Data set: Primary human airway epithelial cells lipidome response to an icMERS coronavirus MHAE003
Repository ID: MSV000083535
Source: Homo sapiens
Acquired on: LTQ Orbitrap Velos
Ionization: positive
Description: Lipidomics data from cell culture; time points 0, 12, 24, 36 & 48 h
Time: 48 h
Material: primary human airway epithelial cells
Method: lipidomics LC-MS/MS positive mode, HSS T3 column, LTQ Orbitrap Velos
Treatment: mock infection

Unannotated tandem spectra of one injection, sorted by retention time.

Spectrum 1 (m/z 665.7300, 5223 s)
major (above 25% of base peak):
352.393 665.736
minor (below 25%):
338.378 353.397 356.388 357.392 646.722 647.725

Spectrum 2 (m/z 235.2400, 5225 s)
major (above 25% of base peak):
175.155 193.208
minor (below 25%):
123.140 135.171 147.137 148.967 153.972 164.179 165.099 165.947 175.894 177.221 179.215 194.149

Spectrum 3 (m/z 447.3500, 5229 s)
major (above 25% of base peak):
141.151 289.263 307.332 429.500 431.267
minor (below 25%):
149.105 235.236 362.199 387.268 388.358 389.343 391.347 411.434 430.437

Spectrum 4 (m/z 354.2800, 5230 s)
major (above 25% of base peak):
103.140 175.126 337.306
minor (below 25%):
175.812 336.251

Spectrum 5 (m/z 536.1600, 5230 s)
major (above 25% of base peak):
149.045 281.051 299.062 415.036 417.857 476.870
minor (below 25%):
167.055 221.084 223.063 320.919 344.976 359.028 451.862 503.107

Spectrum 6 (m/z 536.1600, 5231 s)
major (above 25% of base peak):
503.223 519.220
minor (below 25%):
281.114 418.083 476.024 477.004 517.761

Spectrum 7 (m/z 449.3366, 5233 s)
major (above 25% of base peak):
109.101 123.116 170.957 179.026 182.790 219.029 221.098 237.080 380.789

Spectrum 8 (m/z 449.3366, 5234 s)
major (above 25% of base peak):
431.522
minor (below 25%):
287.333 337.303 343.340 347.301 363.768 389.375 390.286 391.399 403.395 405.486 432.494 433.269 440.863

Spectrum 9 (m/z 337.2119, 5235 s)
major (above 25% of base peak):
319.337
minor (below 25%):
179.172 209.198 238.278 252.280 277.278 279.074 279.793 291.225 293.249 295.221 301.326 309.306 320.349

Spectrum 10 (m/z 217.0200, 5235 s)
major (above 25% of base peak):
217.018
minor (below 25%):
98.975 111.044 114.091 155.070 157.096 157.934 158.012 158.947 173.081 174.971 175.112 175.985 189.091

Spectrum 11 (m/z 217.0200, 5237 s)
major (above 25% of base peak):
156.986 158.028 173.113 176.044 200.186
minor (below 25%):
109.149 125.110 130.135 145.044 159.174 169.988 171.204 171.987 180.946

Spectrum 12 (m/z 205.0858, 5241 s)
major (above 25% of base peak):
163.091 164.069
minor (below 25%):
120.999 126.096 130.169 133.122 134.995 147.174 148.174 149.968 177.218 198.834

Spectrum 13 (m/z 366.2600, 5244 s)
major (above 25% of base peak):
154.120 266.989 268.301 348.241
minor (below 25%):
95.086 106.915 106.953 203.923 354.431

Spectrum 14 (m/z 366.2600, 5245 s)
major (above 25% of base peak):
154.160 250.233 254.261 281.346 303.324 305.301 307.371 320.375 323.354
minor (below 25%):
210.222 280.275 292.289 325.158 325.909

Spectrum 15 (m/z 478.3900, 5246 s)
major (above 25% of base peak):
322.914 360.839 419.852
minor (below 25%):
109.101 123.116 167.993 263.900 281.911 304.904 359.841 418.855 437.862

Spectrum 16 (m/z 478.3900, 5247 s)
major (above 25% of base peak):
393.438 418.292 419.177 460.368 461.537
minor (below 25%):
361.177 394.387 406.493 420.059 420.713 421.440 433.483 436.686 462.503

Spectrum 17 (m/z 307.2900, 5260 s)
major (above 25% of base peak):
235.291 250.264
minor (below 25%):
138.172 152.186 154.049 178.225 179.190 180.133 193.247 223.243 248.288 251.171 261.314 265.063

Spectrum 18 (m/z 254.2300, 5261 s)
major (above 25% of base peak):
152.119 153.135 237.298
minor (below 25%):
124.093 140.172 142.924 167.049 169.176 171.214 180.234 198.123 213.093 237.967 251.262

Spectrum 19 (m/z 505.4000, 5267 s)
major (above 25% of base peak):
447.407 487.581 488.481
minor (below 25%):
283.265 323.293 347.245 389.305 399.384 420.264 421.182 445.432 463.239 486.750 497.096

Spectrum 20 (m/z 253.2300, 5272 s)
major (above 25% of base peak):
138.142 153.198 181.984 195.167
minor (below 25%):
156.934 183.160 192.048 193.228 194.161 211.196 212.141 233.958 237.239

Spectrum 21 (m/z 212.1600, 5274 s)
major (above 25% of base peak):
126.095 140.175 152.194 154.147 155.112 170.118 194.249 195.235
minor (below 25%):
136.830 140.937 142.127 156.030 167.216 184.209

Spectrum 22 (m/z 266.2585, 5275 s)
major (above 25% of base peak):
152.186 195.146 206.140 210.168 248.272 249.226
minor (below 25%):
96.127 138.042 151.184 188.015 190.032 191.210 207.266 250.058

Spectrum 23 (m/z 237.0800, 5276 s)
major (above 25% of base peak):
116.968 195.036
minor (below 25%):
134.979 237.083

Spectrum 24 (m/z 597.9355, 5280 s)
major (above 25% of base peak):
513.340 537.481 538.262 579.638 580.604 581.692
minor (below 25%):
440.290 479.213 523.519 539.230 540.561 553.652 554.576 555.605

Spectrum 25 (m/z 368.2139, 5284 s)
major (above 25% of base peak):
133.171 143.185 195.118 200.036 212.194 251.073 307.749 308.382 311.328 325.839 358.976
minor (below 25%):
248.247 286.309 331.771

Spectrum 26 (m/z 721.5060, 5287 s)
major (above 25% of base peak):
184.126 595.498 597.700 636.633 661.406 663.560 677.763 703.023 703.864 704.771
minor (below 25%):
537.669 634.758 635.736 676.359

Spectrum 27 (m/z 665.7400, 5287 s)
major (above 25% of base peak):
665.736
minor (below 25%):
352.393 353.397 356.388 419.853 478.864 646.722 647.726

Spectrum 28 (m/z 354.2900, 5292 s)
major (above 25% of base peak):
103.108 118.151 175.134 337.390
minor (below 25%):
267.175

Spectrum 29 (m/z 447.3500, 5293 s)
major (above 25% of base peak):
149.023
minor (below 25%):
95.085 119.873 205.163 222.261 225.132 226.259 235.142 251.096 260.907 343.007 361.027 386.781 444.998

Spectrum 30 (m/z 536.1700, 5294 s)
major (above 25% of base peak):
149.045 281.051 299.062 415.036 417.857 476.870
minor (below 25%):
167.055 223.063 320.919 344.976 358.844 359.028 451.862 503.106

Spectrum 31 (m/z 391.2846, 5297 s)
major (above 25% of base peak):
113.140 149.064 279.261
minor (below 25%):
167.104 261.258 331.313 373.403

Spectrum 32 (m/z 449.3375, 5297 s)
major (above 25% of base peak):
95.086 97.101 109.101 121.100 123.117 151.149 230.218 371.921 377.824 419.839

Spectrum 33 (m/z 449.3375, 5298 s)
major (above 25% of base peak):
389.289 431.499
minor (below 25%):
239.193 305.324 337.408 364.323 386.372 390.720 391.395 392.332 393.339 405.218 433.297 441.066

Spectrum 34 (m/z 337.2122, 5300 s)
major (above 25% of base peak):
319.355
minor (below 25%):
97.068 165.174 252.264 253.231 264.312 277.307 278.110 279.248 291.361 295.313 301.332 309.360 320.239

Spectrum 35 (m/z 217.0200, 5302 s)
major (above 25% of base peak):
157.184 158.183 199.224
minor (below 25%):
58.964 115.122 129.168 141.173 155.121 156.088 159.095 160.099 175.140 176.014 200.159

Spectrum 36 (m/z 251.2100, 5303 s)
major (above 25% of base peak):
154.203 194.225 233.267
minor (below 25%):
108.126 134.057 139.164 167.201 175.226 191.174 192.189 195.202 215.259 223.279 234.259

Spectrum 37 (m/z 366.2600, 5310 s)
major (above 25% of base peak):
156.177 281.744 308.268 309.304 323.734 350.392
minor (below 25%):
154.915 168.197 221.793 227.122 261.312 280.739 282.951 322.353

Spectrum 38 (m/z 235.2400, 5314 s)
major (above 25% of base peak):
132.172 175.211 193.144 217.207 218.231
minor (below 25%):
156.997 161.094 169.101 173.975 176.124 177.128 179.225 193.796 207.230

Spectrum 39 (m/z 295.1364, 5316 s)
major (above 25% of base peak):
277.329 278.326
minor (below 25%):
149.143 171.985 179.184 193.250 194.227 210.267 219.274 221.205 237.736 253.245 267.326

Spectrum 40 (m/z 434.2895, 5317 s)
major (above 25% of base peak):
98.984
minor (below 25%):
133.061 138.866 149.024 178.027 207.085 210.951 310.724 360.840 373.431 376.062 385.669 392.849 434.296

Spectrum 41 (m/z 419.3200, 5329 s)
major (above 25% of base peak):
149.023 360.839
minor (below 25%):
335.831 359.837 377.839 378.850

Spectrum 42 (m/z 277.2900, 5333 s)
major (above 25% of base peak):
132.149 146.186
minor (below 25%):
193.180 199.249 203.159 231.266 235.260 249.291 259.320

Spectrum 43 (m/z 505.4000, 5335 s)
major (above 25% of base peak):
445.335 447.455 487.568 488.478
minor (below 25%):
281.232 359.872 389.332 417.008 420.221 421.229 446.382 463.442 469.545 497.377

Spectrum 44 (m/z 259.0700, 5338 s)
major (above 25% of base peak):
162.196 185.153 198.249 199.199 200.247 217.177 229.226
minor (below 25%):
157.183 174.180 191.074 213.181 215.191 224.220 242.304

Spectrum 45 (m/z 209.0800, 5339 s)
major (above 25% of base peak):
149.096 167.022 191.187
minor (below 25%):
135.176 135.934 150.121 152.155 165.028 168.176 172.894 192.239

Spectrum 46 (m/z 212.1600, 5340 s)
major (above 25% of base peak):
139.136 140.151 152.068 153.113 154.171
minor (below 25%):
72.005 112.046 127.847 136.064 141.118 156.181 176.194 195.233 209.956

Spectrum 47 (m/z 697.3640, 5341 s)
major (above 25% of base peak):
580.841
minor (below 25%):
323.381 552.773 566.854 573.824 577.794 599.667 612.485 637.599 638.663 639.586 678.814 679.782 680.593

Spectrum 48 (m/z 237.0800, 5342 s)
major (above 25% of base peak):
116.968 195.036
minor (below 25%):
134.979 237.083

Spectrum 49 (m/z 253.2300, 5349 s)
major (above 25% of base peak):
180.215 181.977 196.217
minor (below 25%):
140.185 141.157 155.159 169.205 196.966 211.139 211.929

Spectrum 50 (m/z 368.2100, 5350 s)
major (above 25% of base peak):
132.160
minor (below 25%):
309.322 310.363 324.309 332.399 351.400

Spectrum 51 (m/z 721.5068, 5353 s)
major (above 25% of base peak):
184.199 595.615 597.772 636.541 661.631 663.738 678.751 702.870 703.835 704.737
minor (below 25%):
596.707 662.700 679.785 685.527

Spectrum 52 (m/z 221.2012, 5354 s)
major (above 25% of base peak):
165.190 179.215 203.188
minor (below 25%):
85.057 90.026 113.148 125.052 137.086 141.157 152.130 161.211 168.951 180.228

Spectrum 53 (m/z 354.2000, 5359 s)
major (above 25% of base peak):
103.098 118.113 175.092 337.345
minor (below 25%):
294.353

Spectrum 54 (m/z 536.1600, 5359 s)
major (above 25% of base peak):
149.045 281.051 299.062 415.037 417.858 476.870
minor (below 25%):
167.055 221.084 223.064 320.920 344.977 359.029 451.863 503.107

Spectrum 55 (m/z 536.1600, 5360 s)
major (above 25% of base peak):
503.270 519.277
minor (below 25%):
281.117 475.767 476.849 517.702

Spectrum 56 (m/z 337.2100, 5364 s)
major (above 25% of base peak):
277.322 319.392
minor (below 25%):
179.145 235.165 253.293 263.218 275.293 278.302 279.330 291.313 293.194 295.250 301.277 320.255

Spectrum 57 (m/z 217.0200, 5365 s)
major (above 25% of base peak):
157.130 158.084 176.090
minor (below 25%):
90.105 101.078 129.850 143.189 156.171 163.032 173.068 174.177 175.146 177.133 200.144

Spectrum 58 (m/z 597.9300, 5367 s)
major (above 25% of base peak):
513.379 537.800 538.608 539.540 553.672 562.984 579.750 580.622 581.615
minor (below 25%):
471.492 499.556 508.602 554.537 562.141

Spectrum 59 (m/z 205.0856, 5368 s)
major (above 25% of base peak):
149.015 163.132 187.165 188.117
minor (below 25%):
91.969 96.952 145.151 149.864 164.145 194.078

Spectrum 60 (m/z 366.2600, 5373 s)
major (above 25% of base peak):
281.256 282.332 306.186 307.290 308.299 309.250 331.374 347.659
minor (below 25%):
221.280 254.270 278.338 294.367 310.387 322.334

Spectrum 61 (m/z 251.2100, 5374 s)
major (above 25% of base peak):
154.149 179.201 194.236 233.268
minor (below 25%):
124.130 133.166 139.160 152.200 155.200 178.217 180.213 191.192 209.176 215.258

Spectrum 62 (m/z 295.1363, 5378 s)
major (above 25% of base peak):
277.315
minor (below 25%):
138.176 139.164 140.146 167.174 194.218 207.156 210.152 212.855 223.260 231.245 235.291 239.178 249.294

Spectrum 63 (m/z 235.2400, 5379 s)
major (above 25% of base peak):
118.143
minor (below 25%):
132.088 138.169 175.162 176.144 178.217 193.126 217.271 218.235

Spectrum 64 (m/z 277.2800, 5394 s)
major (above 25% of base peak):
259.281
minor (below 25%):
141.005 155.102 180.227 181.205 193.083 195.207 199.230 203.239 205.261 219.264 234.072 241.234 260.320

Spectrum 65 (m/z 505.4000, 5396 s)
major (above 25% of base peak):
487.459 497.103
minor (below 25%):
416.358 420.321 421.132 423.276 445.418 447.469 448.442 461.723 463.472 464.392 469.669 488.430

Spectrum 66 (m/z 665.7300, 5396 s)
major (above 25% of base peak):
352.394 353.397 665.736
minor (below 25%):
338.378 356.388 357.391 419.853 646.721 647.726

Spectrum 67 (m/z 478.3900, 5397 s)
major (above 25% of base peak):
322.914 360.839 418.856 419.853
minor (below 25%):
102.128 167.993 263.900 281.912 304.904 359.843 378.853 437.864

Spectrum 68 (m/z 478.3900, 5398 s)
major (above 25% of base peak):
393.168 418.347 419.157 420.231 460.326 461.381
minor (below 25%):
361.237 394.116 421.361 433.667 436.697 443.444 450.832 462.264

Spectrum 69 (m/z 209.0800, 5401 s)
major (above 25% of base peak):
149.048 166.981 191.099
minor (below 25%):
152.175 192.220

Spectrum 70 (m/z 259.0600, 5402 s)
major (above 25% of base peak):
185.091 200.180 202.250 229.203 240.201
minor (below 25%):
129.139 174.216 201.254 203.181 213.217 216.249 217.128 242.211 242.830

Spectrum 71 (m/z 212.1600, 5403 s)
major (above 25% of base peak):
115.927 125.168 134.072 137.156 156.145 171.120
